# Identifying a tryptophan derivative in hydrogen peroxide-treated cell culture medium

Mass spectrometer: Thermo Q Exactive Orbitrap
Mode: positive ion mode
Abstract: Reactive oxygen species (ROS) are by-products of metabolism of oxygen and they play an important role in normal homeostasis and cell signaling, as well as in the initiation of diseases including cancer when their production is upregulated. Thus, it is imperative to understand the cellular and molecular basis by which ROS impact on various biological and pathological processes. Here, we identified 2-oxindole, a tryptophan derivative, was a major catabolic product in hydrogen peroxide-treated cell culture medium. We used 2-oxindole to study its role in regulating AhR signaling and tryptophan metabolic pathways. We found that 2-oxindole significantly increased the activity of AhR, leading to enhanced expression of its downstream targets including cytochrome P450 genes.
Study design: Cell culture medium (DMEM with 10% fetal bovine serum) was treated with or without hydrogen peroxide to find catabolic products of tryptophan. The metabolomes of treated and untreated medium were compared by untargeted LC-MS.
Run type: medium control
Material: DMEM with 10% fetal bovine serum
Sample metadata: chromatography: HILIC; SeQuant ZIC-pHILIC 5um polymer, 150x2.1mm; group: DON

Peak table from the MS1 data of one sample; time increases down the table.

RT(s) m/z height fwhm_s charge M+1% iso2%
262 286.9758 4.4e4 25 - - -
262 233.8509 4.2e4 11 - - -
262 147.9770 4.0e4 19 - - -
262 388.9349 4.0e4 28 - - -
262 235.8478 3.8e4 12 - - -
263 106.0324 8.9e4 19 - - -
263 91.0296 4.2e4 224 - - -
264 123.0300 4.3e5 5 - - -
264 123.0795 3.7e5 6 - - -
264 386.9371 7.6e4 29 - - -
264 89.0559 7.2e4 21 - - -
264 132.0783 5.5e4 18 - - -
264 171.0646 3.8e4 45 - - -
265 146.9482 7.9e4 10 - - -
265 261.1548 3.6e4 12 - - -
267 72.0450 3.4e5 16 - - -
267 279.0899 2.4e5 28 1 12 -
267 208.1535 1.6e5 28 - - -
267 155.0700 5.6e4 53 - - -
267 306.2892 5.3e4 42 - - -
267 152.0814 4.5e4 43 - - -
267 187.0595 4.5e4 41 - - -
267 231.1332 4.4e4 78 - - -
268 114.0551 1.5e5 18 - - -
268 218.0804 1.5e5 56 - - -
268 226.0027 8.1e4 18 - - -
268 402.2108 8.1e4 19 - - -
268 228.0007 4.9e4 13 - - -
268 277.1788 4.2e4 69 - - -
268 444.4031 3.9e4 44 - - -
268 124.1120 3.7e4 23 - - -
269 131.1083 1.3e5 8 - - -
269 340.3925 7.6e4 54 - - -
269 89.0865 7.5e4 17 - - -
269 79.0416 5.8e4 9 - - -
269 88.0910 5.6e4 20 - - -
269 173.0804 4.4e4 24 - - -
269 122.6774 4.0e4 9 - - -
269 164.0913 3.6e4 14 - - -
271 79.0343 4.0e5 15 - - -
271 160.1157 9.0e4 24 - - -
272 123.1290 3.6e5 18 - - -
272 120.0479 2.5e5 18 - - -
272 194.0806 2.2e5 51 1 13 -
272 147.0630 1.1e5 17 - - -
273 80.0211 1.6e5 18 - - -
273 124.0863 1.2e5 12 - - -
273 90.0554 6.2e4 27 - - -
273 213.0725 5.7e4 23 - - -
273 105.0450 4.8e4 18 - - -
273 312.3612 4.2e4 44 - - -
275 191.0906 2.6e5 24 1 8 -
275 202.1178 1.0e5 21 - - -
275 227.1745 7.7e4 24 - - -
275 363.1829 6.5e4 56 - - -
275 662.4977 4.8e4 17 - - -
275 160.1074 4.5e4 24 - - -
275 461.6209 3.8e4 18 - - -
276 157.0346 9.2e4 13 - - -
276 127.0745 6.1e4 28 - - -
276 449.2194 4.7e4 23 - - -
276 190.1430 4.5e4 5 - - -
276 295.2086 4.1e4 71 - - -
276 353.4282 3.7e4 22 - - -
277 79.0088 4.0e5 14 - - -
277 314.1796 1.1e5 23 - - -
277 208.1171 8.9e4 24 - - -
277 131.1178 7.6e4 22 - - -
277 122.0715 6.5e4 15 - - -
277 140.0703 4.5e4 44 - - -
278 167.0526 3.4e5 11 - - -
278 80.0500 3.1e5 17 1 8 -
278 237.1336 1.7e5 29 - - -
278 288.1906 7.5e4 32 - - -
278 122.6778 6.3e4 14 - - -
278 122.6805 6.2e4 14 - - -
278 123.4340 5.8e4 15 - - -
278 247.1068 5.5e4 27 - - -
278 123.4310 5.3e4 18 - - -
278 364.1951 5.0e4 13 - - -
278 169.0855 4.4e4 24 - - -
278 176.0371 4.3e4 34 - - -
278 904.7804 4.2e4 23 - - -
278 211.1798 3.9e4 11 - - -
278 279.2518 3.9e4 20 - - -
278 126.0774 3.9e4 14 - - -
278 133.8423 3.7e4 19 - - -
278 157.0791 3.6e4 10 - - -
280 164.0814 3.7e5 15 1 11 -
280 123.1303 3.2e5 14 - - -
280 167.1309 2.9e5 13 - - -
280 96.0448 2.5e5 28 - - -
280 284.3300 2.0e5 45 1 24 -
280 448.2164 1.7e5 59 - - -
280 280.2737 1.4e5 40 1 29 -
280 125.0555 1.0e5 15 - - -
280 301.2548 8.0e4 24 - - -
280 400.8859 5.2e4 23 - - -
280 237.0860 4.8e4 31 - - -
280 149.0817 4.3e4 33 - - -
280 628.3202 3.7e4 27 - - -
280 79.0604 3.6e4 13 - - -
281 118.0864 1.1e5 32 - - -
281 230.1490 9.4e4 29 - - -
281 534.2529 5.8e4 18 - - -
281 210.1329 5.6e4 15 - - -
281 159.1569 5.4e4 110 - - -
281 299.1089 5.0e4 39 - - -
281 125.0961 4.0e4 23 - - -
282 124.0964 3.8e4 15 - - -
283 172.0962 7.7e4 27 - - -
283 127.0866 6.3e4 25 - - -
283 157.1332 4.5e4 21 - - -
283 126.0549 3.9e4 55 - - -
283 163.0974 3.6e4 18 - - -
285 139.0975 1.9e5 22 - - -
285 79.0419 4.2e4 8 - - -
286 167.0539 3.1e5 14 - - -
286 168.0895 3.1e5 20 1 9 -
286 216.1222 1.4e5 48 1 9 -
286 166.0495 1.0e5 29 - - -
286 144.9273 5.3e4 70 - - -
286 103.0474 4.0e4 13 - - -
287 265.0909 5.4e4 23 - - -
287 180.0440 5.0e4 49 - - -
290 167.1317 3.9e5 16 1 8 -
290 203.1384 2.8e5 31 - - -
290 120.0657 1.7e5 19 - - -
290 212.1503 5.7e4 59 - - -
290 250.0924 5.6e4 21 - - -
290 112.0760 5.2e4 29 - - -
290 259.1067 5.0e4 34 - - -
290 267.1329 4.0e4 60 - - -
291 142.1224 1.2e5 48 - - -
291 124.1120 5.1e4 27 - - -
291 189.1307 3.8e4 54 - - -
292 123.0803 1.8e5 7 - - -
292 162.0887 1.2e5 23 - - -
292 138.0548 8.9e4 26 - - -
292 210.1092 7.5e4 35 - - -
293 148.0424 3.1e5 23 - - -
293 167.1319 2.2e5 5 - - -
293 152.0494 1.0e5 22 - - -
295 112.0872 4.0e5 5 - - -
295 84.0562 2.8e5 5 - - -
295 124.0870 2.1e5 116 - - -
295 140.0817 1.9e5 5 - - -
295 197.1027 1.8e5 21 1 7 -
295 122.0715 1.6e5 29 - - -
295 137.0820 1.0e5 5 - - -
295 87.0558 8.6e4 5 - - -
295 85.0766 8.0e4 8 - - -
295 161.0917 7.6e4 22 - - -
295 203.2223 7.5e4 5 - - -
295 128.0818 7.0e4 5 - - -
295 154.0971 5.3e4 8 - - -
295 103.0870 4.5e4 8 - - -
295 123.0662 3.9e4 5 - - -
295 100.0510 3.9e4 19 - - -
298 246.1691 9.1e4 42 - - -
299 108.0560 6.9e4 17 - - -
299 300.1907 4.6e4 32 - - -
300 128.9535 3.6e5 141 - - -
300 182.0300 1.6e5 25 - - -
300 144.0653 1.2e5 35 - - -
300 154.0859 3.8e4 27 - - -
301 270.1536 1.4e5 51 - - -
301 253.1276 9.3e4 66 - - -
301 212.0385 6.4e4 23 - - -
301 263.1380 6.0e4 45 - - -
301 324.0011 5.6e4 22 - - -
301 468.9515 4.0e4 22 - - -
310 102.0917 8.7e4 44 - - -
310 303.1441 4.0e4 39 - - -
311 233.1488 1.7e5 41 - - -
311 120.0559 6.0e4 16 - - -
312 87.0559 1.2e5 15 - - -
314 204.1224 4.6e4 41 - - -
314 256.2988 4.0e4 55 - - -
315 202.2312 5.1e4 18 - - -
318 202.1282 4.1e4 15 - - -
319 116.0708 4.0e5 26 - - -
319 170.0921 1.2e5 33 - - -
319 156.0629 9.8e4 17 - - -
319 216.1336 7.9e4 25 - - -
319 150.0339 5.6e4 29 - - -
319 153.0655 4.0e4 23 - - -
321 170.0809 2.6e5 15 - - -
321 146.0269 1.7e5 26 - - -
321 90.0555 5.5e4 19 - - -
321 117.1025 5.3e4 23 - - -
321 229.0577 4.8e4 18 - - -
321 146.0599 4.4e4 19 - - -
322 179.1033 4.6e4 28 - - -
324 151.0976 7.7e4 17 - - -
324 212.0389 6.3e4 12 - - -
328 150.0548 4.5e5 16 1 5 -
328 124.0394 4.1e5 26 1 3 -
328 183.1013 3.5e5 32 - - -
328 196.0634 1.6e5 26 - - -
328 102.0554 1.2e5 19 - - -
328 138.0185 4.5e4 15 - - -
329 128.0706 3.3e5 33 1 4 -
329 100.0761 2.3e5 29 - - -
329 241.1038 1.6e5 32 1 9 -
329 239.1381 1.5e5 229 - - -
329 145.0970 1.0e5 19 - - -
329 111.0444 7.7e4 19 - - -
330 139.0865 5.8e4 21 - - -
330 218.0451 3.6e4 27 - - -
332 158.0809 4.6e4 57 - - -
333 206.0807 1.0e5 20 - - -
333 226.1278 8.8e4 34 - - -
334 209.1016 3.5e5 30 1 5 -
334 269.1598 1.7e5 30 1 12 -
334 162.0547 4.5e4 19 - - -
336 73.0766 4.1e5 5 - - -
336 98.0717 3.6e5 5 - - -
336 101.0714 2.5e5 5 - - -
336 211.9960 1.7e5 22 - - -
336 140.0817 1.6e5 5 - - -
336 75.0559 1.1e5 12 - - -
336 85.0766 4.3e4 49 - - -
337 251.9879 3.6e4 25 - - -
339 189.1229 3.5e5 26 1 5 -
339 128.1071 8.1e4 25 - - -
340 232.1537 2.6e5 23 - - -
340 219.1333 1.6e5 50 - - -
341 156.1017 2.7e5 27 1 6 -
341 127.0503 4.7e4 16 - - -
343 335.1048 9.2e4 25 1 16 -
343 139.0753 6.6e4 30 - - -
343 121.0431 4.7e4 18 - - -
344 174.1122 2.3e5 29 - - -
344 117.0660 2.0e5 15 - - -
344 89.0715 5.4e4 22 - - -
344 72.0450 4.1e4 18 - - -
345 294.2531 3.9e5 42 1 17 -
345 282.1901 3.8e5 25 1 11 -
345 100.0397 2.7e5 14 - - -
347 183.0872 5.7e4 31 - - -
348 210.0754 4.4e4 26 - - -
350 215.1747 1.1e5 22 - - -
350 204.0860 5.3e4 25 - - -
350 120.0657 4.8e4 26 - - -
351 479.1905 1.5e5 22 - - -
351 206.1049 1.3e5 10 - - -
351 307.1298 1.2e5 13 - - -
351 140.0452 5.8e4 16 - - -
351 71.4285 5.1e4 19 - - -
351 245.1123 4.4e4 25 - - -
351 224.0117 4.3e4 26 - - -
351 196.0091 4.0e4 25 - - -
352 270.1033 1.5e5 22 - - -
352 270.0972 4.9e4 23 - - -
354 98.0717 4.7e5 5 - - -
354 122.0714 1.8e5 5 - - -
354 167.0923 1.4e5 5 - - -
354 137.0820 1.4e5 8 - - -
354 305.0290 1.2e5 16 - - -
354 268.1844 1.1e5 18 - - -
354 268.0252 1.0e5 16 1 15 -
354 138.0051 9.2e4 16 - - -
354 136.0867 9.0e4 5 - - -
354 179.0923 7.2e4 10 - - -
354 212.0398 7.1e4 18 - - -
354 166.0971 6.9e4 12 - - -
354 163.0973 6.6e4 7 - - -
354 138.0659 6.5e4 7 - - -
354 152.0814 6.5e4 5 - - -
354 151.0977 5.3e4 8 - - -
354 149.0819 4.6e4 43 - - -
354 165.1131 4.4e4 28 - - -
354 156.0765 4.0e4 30 - - -
354 181.1078 4.0e4 16 - - -
354 193.1077 3.8e4 16 - - -
355 133.9989 2.3e5 12 - - -
355 372.0765 9.0e4 20 - - -
355 88.0069 7.5e4 24 - - -
356 192.9849 2.4e5 21 - - -
356 138.0041 1.2e5 25 - - -
356 286.1750 1.1e5 29 1 16 -
356 179.0602 1.0e5 24 - - -
356 133.9421 7.3e4 5 - - -
356 134.1109 6.8e4 6 - - -
356 191.0479 6.2e4 27 - - -
356 219.9389 5.7e4 22 - - -
356 304.8322 4.8e4 20 - - -
356 305.4129 4.2e4 26 - - -
356 91.0098 3.7e4 22 - - -
356 137.9452 3.7e4 18 - - -
358 252.2425 3.7e5 37 1 16 -
358 140.0297 3.6e5 24 - - -
358 175.0531 2.1e5 21 - - -
358 226.2269 1.6e5 30 1 17 -
358 220.0595 1.5e5 18 - - -
358 114.0552 1.1e5 27 - - -
358 384.9300 1.1e5 21 - - -
358 402.1251 1.0e5 20 - - -
358 386.9279 5.3e4 18 - - -
358 406.1321 5.2e4 12 - - -
358 118.0663 5.0e4 20 - - -
358 177.9904 4.8e4 20 - - -
358 112.0396 3.9e4 13 - - -
358 180.1014 3.8e4 28 - - -
358 135.0239 3.8e4 24 - - -
359 261.2237 3.8e5 33 1 16 -
359 239.9801 3.7e5 21 - - -
359 137.0306 2.2e5 21 - - -
359 220.1779 1.8e5 22 - - -
359 200.0910 1.2e5 29 - - -
359 260.1595 9.8e4 41 - - -
359 90.0377 4.9e4 14 - - -
359 102.0286 4.7e4 24 - - -
359 147.0761 4.1e4 18 - - -
360 206.1048 1.6e5 18 - - -
360 241.9785 1.3e5 21 - - -
360 222.1211 1.3e5 23 - - -
360 100.0219 1.1e5 21 - - -
360 194.9830 9.5e4 13 - - -
360 261.1565 9.2e4 38 - - -
360 137.0369 6.9e4 21 - - -
360 148.0424 5.2e4 27 - - -
360 327.1049 4.3e4 25 - - -
360 287.1126 4.1e4 32 - - -
362 133.9983 2.4e5 14 - - -
362 134.0545 2.4e5 13 - - -
362 135.0263 1.1e5 24 - - -
362 201.0881 5.2e4 26 - - -
362 197.9623 4.9e4 16 - - -
362 115.0868 4.2e4 40 - - -
362 247.1102 3.8e4 23 - - -
363 305.2216 1.7e5 17 1 14 -
363 184.0963 1.4e5 28 - - -
363 88.0398 1.2e5 26 - - -
363 153.9562 8.5e4 8 - - -
363 246.1134 8.1e4 26 - - -
363 93.0215 7.9e4 24 - - -
363 288.0967 7.1e4 28 - - -
363 139.0371 6.4e4 24 - - -
363 112.0508 6.3e4 23 - - -
363 139.0332 6.1e4 18 - - -
363 136.0311 5.2e4 26 - - -
363 220.2943 5.0e4 23 - - -
363 174.0757 4.5e4 29 - - -
363 222.1241 4.3e4 26 - - -
363 461.2092 4.3e4 22 - - -
363 90.0224 3.6e4 21 - - -
364 306.1212 1.9e5 30 - - -
364 138.0637 1.2e5 18 - - -
364 130.0862 9.7e4 24 - - -
364 212.1516 9.0e4 24 - - -
364 97.0400 7.2e4 17 - - -
364 407.2639 4.2e4 23 - - -
364 396.9148 4.1e4 43 - - -
366 154.0949 3.4e5 14 - - -
366 81.0452 1.8e5 17 - - -
366 261.1337 1.2e5 30 - - -
367 86.0605 3.1e5 31 - - -
367 225.0684 1.6e5 18 - - -
367 176.0913 8.3e4 34 - - -
367 194.9832 8.0e4 9 - - -
367 198.0243 8.0e4 23 - - -
367 194.1532 5.7e4 34 - - -
367 232.1072 5.6e4 29 - - -
367 212.0548 5.3e4 20 - - -
367 135.1166 4.7e4 20 - - -
368 202.1067 3.3e5 37 - - -
368 99.0557 3.3e5 18 - - -
368 137.0758 2.7e5 25 - - -
368 291.2341 6.9e4 32 - - -
368 264.0808 6.4e4 27 - - -
368 290.1158 5.3e4 28 - - -
368 112.0617 5.2e4 5 - - -
369 154.0258 3.9e5 16 1 7 -
369 324.0903 1.3e5 23 - - -
369 133.0689 1.0e5 25 - - -
369 182.0556 6.8e4 23 - - -
369 214.1542 4.0e4 23 - - -
370 120.1020 8.8e4 18 - - -
370 129.0658 4.8e4 80 - - -
370 383.1003 4.7e4 26 - - -
370 221.0914 4.3e4 24 - - -
370 343.1962 4.1e4 22 - - -
370 188.1024 3.9e4 7 - - -
372 305.2181 1.4e5 20 - - -
372 258.0729 1.2e5 27 - - -
372 230.2469 8.5e4 35 - - -
372 118.0664 6.5e4 23 - - -
372 257.0085 5.2e4 20 - - -
372 353.1152 4.8e4 23 - - -
372 239.1745 4.1e4 38 - - -
372 453.1863 4.1e4 24 - - -
372 346.0725 3.8e4 22 - - -
372 195.0872 3.7e4 20 - - -
373 160.0965 3.6e5 26 1 7 -
373 220.1755 2.0e5 22 - - -
373 209.1026 1.5e5 30 - - -
373 220.0601 8.6e4 6 - - -
373 136.0898 5.7e4 11 - - -
